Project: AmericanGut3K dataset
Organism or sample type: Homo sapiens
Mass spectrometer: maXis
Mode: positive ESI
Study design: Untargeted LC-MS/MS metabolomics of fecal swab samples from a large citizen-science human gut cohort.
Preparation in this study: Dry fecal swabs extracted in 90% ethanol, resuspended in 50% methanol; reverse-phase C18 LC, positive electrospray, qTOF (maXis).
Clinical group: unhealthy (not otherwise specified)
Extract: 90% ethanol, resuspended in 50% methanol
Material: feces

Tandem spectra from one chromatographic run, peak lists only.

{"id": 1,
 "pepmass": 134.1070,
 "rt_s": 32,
 "data": [[86.0955,332],[87.0995,1000],[88.0996,26],[132.1015,44],[134.1076,49]]}

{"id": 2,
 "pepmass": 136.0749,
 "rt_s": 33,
 "data": [[91.0515,179],[110.0307,50],[116.0728,40],[119.0318,62],[119.0497,273],[136.0764,1000]]}

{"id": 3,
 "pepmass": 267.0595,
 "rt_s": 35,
 "data": [[85.0277,27],[117.0493,52],[132.0901,26],[132.1080,36],[133.1093,33],[134.1055,75],[135.0343,74],[137.0459,238],[145.0708,33],[152.0570,1000],[153.0325,24],[153.0577,31],[154.0117,35],[183.1117,50],[201.0436,26],[216.9897,28],[256.0525,40],[267.0604,110]]}

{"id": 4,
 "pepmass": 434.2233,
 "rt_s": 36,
 "data": [[112.0943,34],[137.0467,317],[138.0503,40],[158.0924,38],[232.1147,117],[251.0620,94],[252.0720,51],[272.1721,65],[273.1530,36],[280.1477,45],[301.1444,68],[314.1765,52],[319.1532,143],[337.1729,179],[381.1964,41],[399.1934,35],[432.2320,42],[434.2273,1000]]}

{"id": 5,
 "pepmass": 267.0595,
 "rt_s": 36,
 "data": [[99.0446,29],[117.0556,34],[122.0967,28],[132.1017,24],[134.0530,22],[135.0314,116],[137.0459,177],[152.0569,1000],[152.0982,21],[155.0320,23],[156.0742,49],[183.0816,28],[183.1138,55],[203.0786,21],[205.1371,22],[244.9597,22],[250.0319,27],[251.1567,21]]}

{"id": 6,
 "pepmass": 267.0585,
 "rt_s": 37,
 "data": [[117.0545,36],[135.0266,64],[137.0455,182],[152.0564,1000],[153.0481,54],[267.0589,129]]}

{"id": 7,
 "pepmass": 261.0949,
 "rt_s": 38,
 "data": [[86.0971,486],[87.1009,20],[111.0076,24],[132.0780,91],[132.1013,1000],[133.0691,23],[145.1329,21],[148.0212,23],[185.0375,25],[252.0800,21],[261.0938,407]]}

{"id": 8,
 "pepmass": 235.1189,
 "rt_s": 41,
 "data": [[149.0119,77],[163.1088,79],[166.0652,121],[207.1235,156],[216.0645,69],[216.1021,84],[235.1207,1000]]}

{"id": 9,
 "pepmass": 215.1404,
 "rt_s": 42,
 "data": [[86.0893,98],[95.0500,52],[116.0741,198],[124.9941,78],[126.0106,95],[144.0294,66],[157.1293,92],[170.0597,52],[173.0106,63],[173.1508,72],[182.0957,109],[198.0592,92],[207.0589,66],[207.1069,89],[209.0894,72],[213.1005,86],[215.1406,1000]]}

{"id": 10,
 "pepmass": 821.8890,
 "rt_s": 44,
 "data": [[152.0559,214],[290.0807,129],[291.0777,150],[346.4242,126],[357.9540,279],[374.9814,279],[406.0211,129],[449.0238,204],[500.8825,160],[528.8716,231],[575.9301,139],[594.1310,126],[602.9142,235],[626.7719,170],[803.7625,129],[803.8700,323],[804.8899,282],[821.8893,1000]]}

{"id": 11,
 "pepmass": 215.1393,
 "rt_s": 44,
 "data": [[90.9775,31],[95.0493,45],[116.0759,73],[151.1182,42],[156.0077,38],[156.0785,33],[157.1284,45],[169.1307,49],[170.0606,113],[180.0387,61],[197.0901,71],[197.1363,31],[205.0600,47],[213.1210,49],[215.1373,1000]]}

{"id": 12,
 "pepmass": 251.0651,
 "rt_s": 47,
 "data": [[84.9603,87],[109.9697,62],[127.1683,102],[135.0172,456],[137.0468,879],[139.0382,54],[167.1151,126],[187.0390,74],[188.0568,82],[192.1200,52],[193.1059,87],[194.1303,151],[195.1162,319],[205.0190,72],[212.1387,114],[235.1148,59],[237.1308,131],[251.0636,1000]]}
